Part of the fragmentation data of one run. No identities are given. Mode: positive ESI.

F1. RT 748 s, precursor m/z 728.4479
{"ms2": [[685.4367,100],[686.4398,43],[728.4493,24],[687.4409,18],[414.2977,17],[724.5617,12],[144.0785,8],[249.1101,8],[688.4407,8],[149.0942,6]]}

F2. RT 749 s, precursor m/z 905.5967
{"ms2": [[905.5972,100],[901.6439,9],[903.1282,5],[902.6452,5],[149.0957,4],[283.2636,4],[558.4199,3],[903.6246,3],[557.4246,3],[145.0482,3]]}

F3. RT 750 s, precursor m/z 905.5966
{"ms2": [[905.5974,100],[901.6390,8],[902.6469,7],[903.6420,5],[149.0957,4],[903.1245,3],[283.2625,3],[133.0863,3],[293.1371,3],[558.4269,3]]}

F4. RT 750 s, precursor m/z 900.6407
{"ms2": [[900.6416,100],[149.0951,52],[557.4182,41],[513.3944,36],[145.0495,27],[233.1019,22],[133.0843,21],[249.1125,17],[558.4195,16],[175.1316,14]]}

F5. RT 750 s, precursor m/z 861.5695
{"ms2": [[861.5709,100],[858.6251,6],[857.6161,4],[149.0960,3],[247.0984,2],[233.1682,2],[309.2731,2],[859.4996,2],[557.4161,2],[145.0521,1]]}

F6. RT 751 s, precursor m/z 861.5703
{"ms2": [[861.5717,100],[857.6149,6],[858.6155,4],[149.0963,3],[840.5952,2],[859.5453,2],[133.0837,2],[189.0752,2],[558.4309,2],[309.2730,1]]}

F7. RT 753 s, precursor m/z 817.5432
{"ms2": [[817.5438,100],[264.2654,7],[149.0946,3],[265.2721,3],[813.5881,2],[814.5919,2],[252.2665,2],[796.6636,2],[634.6084,2],[797.6682,2]]}

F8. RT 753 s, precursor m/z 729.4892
{"ms2": [[729.4911,100],[463.1952,3],[727.9824,3],[686.4344,2],[727.5568,2],[695.5570,2],[726.5591,2],[727.4095,2],[727.5066,2],[177.1100,2]]}

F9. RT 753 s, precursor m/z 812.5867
{"ms2": [[812.5859,100],[149.0959,99],[145.0499,39],[796.6635,38],[365.1802,32],[264.2684,28],[796.5676,28],[557.4200,27],[513.3936,26],[99.0421,25]]}

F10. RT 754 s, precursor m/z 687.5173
{"ms2": [[685.4642,100],[687.5169,39],[419.1614,7],[684.4225,3]]}

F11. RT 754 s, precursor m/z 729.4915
{"ms2": [[729.4917,100],[339.2934,3],[463.1942,2],[727.5447,2],[695.5596,2],[514.3949,2],[321.2550,1],[726.4651,1],[686.4332,1],[685.4258,1]]}

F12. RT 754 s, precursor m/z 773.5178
{"ms2": [[773.5189,100],[603.4982,3],[149.0997,2],[558.4229,2],[604.5021,2],[145.0494,2],[769.5726,2],[243.1201,1],[157.1215,1],[507.2153,1]]}

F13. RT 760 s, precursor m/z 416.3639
{"ms2": [[416.3651,100],[151.0751,81],[150.0657,17],[152.0799,14],[191.1089,13],[177.0885,10],[164.0829,8],[206.1230,6],[205.1211,5],[145.1054,5]]}

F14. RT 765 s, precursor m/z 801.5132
{"ms2": [[801.5118,100],[184.0732,10],[264.1773,10],[157.1232,9],[149.0978,8],[115.0750,8],[283.2633,6],[799.6201,6],[175.1303,6],[233.1760,5]]}

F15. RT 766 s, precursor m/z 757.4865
{"ms2": [[757.4861,100],[755.5428,7],[754.5562,5]]}

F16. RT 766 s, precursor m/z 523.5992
{"ms2": [[523.5983,100],[464.3839,18],[270.3193,14],[284.2965,13],[270.2805,11],[464.5127,10],[102.0936,10],[463.3784,10],[298.3416,8]]}

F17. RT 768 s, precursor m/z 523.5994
{"ms2": [[523.6002,100],[270.3157,12],[463.3701,11],[464.5186,9]]}

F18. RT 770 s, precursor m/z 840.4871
{"ms2": [[840.4862,100],[720.5411,10],[264.2718,8],[838.5745,8],[721.5402,6],[467.3154,6],[225.0427,5]]}

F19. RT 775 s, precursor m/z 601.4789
{"ms2": [[601.4780,100],[319.2243,18],[297.2779,15],[599.4627,9],[109.0996,7],[320.2255,7],[298.2799,6],[323.1958,6],[371.2251,5],[325.2170,5]]}

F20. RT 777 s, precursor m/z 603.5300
{"ms2": [[603.5283,100],[601.4788,67],[319.2236,14],[321.2406,7],[323.1984,6],[323.2559,4],[324.2865,4]]}

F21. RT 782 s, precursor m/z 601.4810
{"ms2": [[601.4789,100],[323.2559,56],[297.2771,41],[283.2634,34],[321.2457,24],[163.1486,18],[298.2791,18],[534.4855,18],[265.2517,17],[299.2589,17]]}

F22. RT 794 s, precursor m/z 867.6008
{"ms2": [[283.2624,100],[284.2661,34],[867.6136,26],[249.1115,22],[149.0957,18],[293.1373,17],[188.1033,17],[557.4203,15],[250.1120,15],[864.6182,13]]}

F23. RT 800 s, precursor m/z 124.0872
{"ms2": [[124.0863,100],[121.9663,9],[107.0613,5]]}

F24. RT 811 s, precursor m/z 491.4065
{"ms2": [[491.4068,100],[270.3148,12],[242.2841,10],[319.2631,8]]}

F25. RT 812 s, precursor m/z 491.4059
{"ms2": [[491.4062,100],[270.3199,4],[242.2911,3],[319.2540,3]]}

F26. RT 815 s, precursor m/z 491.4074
{"ms2": [[491.4074,100],[319.2574,2],[270.3147,1]]}

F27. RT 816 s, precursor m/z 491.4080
{"ms2": [[491.4070,100],[319.2629,2],[320.2672,2],[242.2829,1]]}

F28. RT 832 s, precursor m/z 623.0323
{"ms2": [[540.0054,100],[393.9694,92],[623.0306,87],[351.9599,53],[477.9951,46],[413.9726,38],[475.9936,37],[291.9351,33],[415.9711,29],[311.9443,27]]}

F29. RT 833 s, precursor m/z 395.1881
{"ms2": [[395.1864,100],[347.1873,18],[329.1770,15],[349.1872,9],[325.1444,8],[393.1928,8],[307.1349,7],[355.1934,7],[165.0352,6],[335.1694,6]]}

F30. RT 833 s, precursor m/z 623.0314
{"ms2": [[623.0333,100],[540.0078,76],[351.9579,65],[393.9669,50],[413.9822,46],[558.0153,46],[289.9431,40],[477.9882,38],[395.9673,31],[475.9941,30]]}

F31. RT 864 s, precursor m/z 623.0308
{"ms2": [[540.0071,100],[623.0319,95],[455.9782,94],[254.9291,60],[373.9543,48],[393.9729,46],[477.9888,41],[475.9960,41],[558.0133,29],[289.9427,26]]}

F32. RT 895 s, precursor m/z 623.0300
{"ms2": [[477.9905,100],[623.0322,88],[540.0063,86],[475.9884,57],[351.9599,45],[558.0208,44],[413.9754,44],[455.9925,41],[393.9666,40],[287.9449,37]]}

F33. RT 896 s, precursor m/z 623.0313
{"ms2": [[623.0366,100],[540.0096,55],[475.9882,45],[413.9653,40],[558.0189,39],[477.9930,38],[290.9211,38],[393.9716,33],[391.9686,32],[263.9572,25]]}

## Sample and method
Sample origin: Homo sapiens
MS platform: maXis
Study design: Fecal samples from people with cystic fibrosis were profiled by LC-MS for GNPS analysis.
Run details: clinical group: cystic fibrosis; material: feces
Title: CF Fecal study
